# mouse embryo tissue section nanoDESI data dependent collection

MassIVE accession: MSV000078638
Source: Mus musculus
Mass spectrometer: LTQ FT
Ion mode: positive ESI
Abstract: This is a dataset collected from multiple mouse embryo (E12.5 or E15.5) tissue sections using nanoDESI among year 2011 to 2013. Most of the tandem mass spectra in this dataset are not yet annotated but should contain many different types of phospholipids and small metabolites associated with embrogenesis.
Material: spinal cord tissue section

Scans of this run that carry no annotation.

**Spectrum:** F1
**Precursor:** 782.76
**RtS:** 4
723.4226 / 100.0
599.4770 / 26.1
724.3998 / 25.5
722.6093 / 24.6
600.4777 / 10.1
598.6666 / 6.9
577.3362 / 3.5

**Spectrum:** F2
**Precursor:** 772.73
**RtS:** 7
713.3688 / 100.0
712.5250 / 44.5
714.3820 / 21.9
589.2211 / 4.1
711.5515 / 4.1

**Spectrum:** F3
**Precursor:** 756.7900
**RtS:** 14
697.4039 / 100.0
696.5060 / 42.8
698.4094 / 28.9
573.4481 / 23.5
574.4781 / 8.7
572.5992 / 8.5
551.4791 / 5.1
695.5076 / 5.1

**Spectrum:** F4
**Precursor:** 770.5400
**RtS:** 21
711.3259 / 100.0
710.5134 / 21.9
712.3146 / 14.8
756.4808 / 4.5
587.2639 / 4.1
727.4987 / 3.4

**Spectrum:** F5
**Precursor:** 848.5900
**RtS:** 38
789.3840 / 100.0
790.3281 / 51.1
788.6320 / 32.2
780.4586 / 15.1
787.8197 / 15.0
665.2212 / 9.3
773.3992 / 5.8
666.1234 / 3.9
664.3376 / 3.3

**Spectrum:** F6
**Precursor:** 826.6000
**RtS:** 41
767.3284 / 100.0
766.3199 / 68.9
768.4161 / 34.6
757.4061 / 25.9
643.3759 / 6.3
758.3416 / 6.1
765.2596 / 5.0
741.6469 / 3.7
756.4938 / 3.4
642.6164 / 3.1

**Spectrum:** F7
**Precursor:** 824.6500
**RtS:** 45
765.3593 / 100.0
756.4449 / 38.7
766.4448 / 28.0
764.3326 / 20.6
755.6912 / 14.7
757.3807 / 9.3
641.3043 / 3.8
763.3170 / 3.8

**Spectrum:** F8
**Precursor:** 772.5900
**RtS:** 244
713.3136 / 100.0
712.3129 / 22.8
714.3407 / 22.8
729.5470 / 4.1
589.1982 / 3.7

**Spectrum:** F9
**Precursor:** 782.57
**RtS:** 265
723.3855 / 100.0
599.4574 / 34.8
724.4132 / 21.1
722.2898 / 20.2
600.5348 / 8.4
598.3964 / 5.9
577.4489 / 4.2

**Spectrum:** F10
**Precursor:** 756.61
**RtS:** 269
697.4092 / 100.0
698.4994 / 24.4
696.4121 / 20.6
573.4857 / 19.7
574.3706 / 9.8
572.7554 / 5.8
551.6229 / 5.1
695.6318 / 4.4
